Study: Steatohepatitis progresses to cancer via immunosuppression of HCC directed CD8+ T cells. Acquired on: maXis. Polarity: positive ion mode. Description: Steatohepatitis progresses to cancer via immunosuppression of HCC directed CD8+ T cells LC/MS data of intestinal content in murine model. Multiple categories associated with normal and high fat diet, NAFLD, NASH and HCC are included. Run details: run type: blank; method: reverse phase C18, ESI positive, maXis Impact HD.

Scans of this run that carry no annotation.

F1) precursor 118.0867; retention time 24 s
105.026:13
118.087:100

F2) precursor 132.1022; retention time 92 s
86.098:43
112.993:4
121.034:15
132.104:100

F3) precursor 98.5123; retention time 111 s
78.001:26
81.912:38
87.003:100
87.059:22
88.942:14
96.009:22

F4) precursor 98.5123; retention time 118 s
87.002:12
96.008:12
98.512:100

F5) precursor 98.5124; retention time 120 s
87.006:25
87.506:9
88.007:7
96.010:24
98.513:100

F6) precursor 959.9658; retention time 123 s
382.412:11
384.830:14
393.235:14
451.484:13
499.794:13
583.688:11
610.838:15
618.495:11
689.192:11
691.951:11
746.779:12
765.877:12
768.732:11
790.635:11
851.410:11
914.799:12
957.980:16
959.957:100

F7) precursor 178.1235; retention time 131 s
91.055:11
119.047:24
131.001:15
146.987:8
149.013:17
152.965:14
159.939:11
178.122:100

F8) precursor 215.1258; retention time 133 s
123.080:7
125.096:9
125.983:8
131.929:11
133.924:9
140.999:7
167.959:8
171.113:12
172.965:18
174.962:13
175.179:11
176.980:11
177.028:5
191.025:10
191.128:15
191.948:10
191.974:8
215.125:100

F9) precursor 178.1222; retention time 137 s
92.058:11
103.032:13
118.984:16
119.050:11
129.101:12
131.005:18
149.013:57
154.060:10
167.022:15
178.125:100

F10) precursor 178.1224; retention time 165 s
112.991:12
128.954:5
130.994:10
132.004:8
134.013:9
153.960:5
155.978:10
178.124:100

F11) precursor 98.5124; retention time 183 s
78.000:26
87.003:100
90.944:18
94.904:17
95.132:20

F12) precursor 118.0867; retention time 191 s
109.527:8
118.086:100

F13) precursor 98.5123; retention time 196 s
87.004:20
96.007:34
98.512:100

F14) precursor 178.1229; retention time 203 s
119.049:9
145.013:11
149.012:13
153.937:7
162.014:15
167.026:20
178.121:100

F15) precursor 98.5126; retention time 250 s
87.004:100
95.013:23
96.010:87

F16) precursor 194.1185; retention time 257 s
107.049:15
131.929:8
135.050:29
147.938:7
152.023:8
153.115:9
178.980:10
194.120:100

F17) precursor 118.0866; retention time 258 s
96.514:11
105.520:11
118.088:100

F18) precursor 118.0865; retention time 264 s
85.947:9
86.019:9
95.012:10
118.088:100

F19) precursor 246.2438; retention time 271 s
88.072:6
104.019:8
107.092:5
114.088:8
137.138:7
169.997:4
221.928:8
223.758:6
228.234:6
246.246:100

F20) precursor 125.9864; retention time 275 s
84.961:100
102.969:16
117.030:12

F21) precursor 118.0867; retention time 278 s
101.055:9
105.516:9
118.088:100

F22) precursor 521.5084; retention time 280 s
99.986:23
130.999:13
211.987:16
220.930:13
228.125:12
232.986:11
275.834:15
280.014:13
329.939:17
337.208:12
345.792:16
348.978:13
376.024:14
469.460:12
498.495:100
507.507:53
507.949:16
519.005:14

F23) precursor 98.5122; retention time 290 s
87.005:100
88.949:28
95.008:38
96.009:92
97.008:32

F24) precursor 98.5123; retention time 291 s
88.024:13
90.945:7
98.511:100

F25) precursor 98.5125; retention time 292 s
87.003:100
87.073:30
96.009:51

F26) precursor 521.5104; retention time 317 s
121.994:14
262.925:14
274.883:15
314.052:15
332.070:16
336.391:15
337.225:17
367.364:14
377.450:16
431.016:15
470.040:14
479.994:17
488.443:14
496.415:14
498.495:100
498.995:47
507.498:90
508.007:34

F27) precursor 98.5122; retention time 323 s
87.005:100
90.010:37
90.954:23
96.011:36
97.011:36

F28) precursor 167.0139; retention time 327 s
84.960:58
87.006:11
102.971:27
124.087:12
125.081:11
125.110:11
125.985:52
142.989:16
143.997:100
145.027:15
149.061:7
157.012:8
162.010:77

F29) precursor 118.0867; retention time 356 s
116.029:16
118.086:100

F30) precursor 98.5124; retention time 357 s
77.999:100
86.008:68
96.009:76
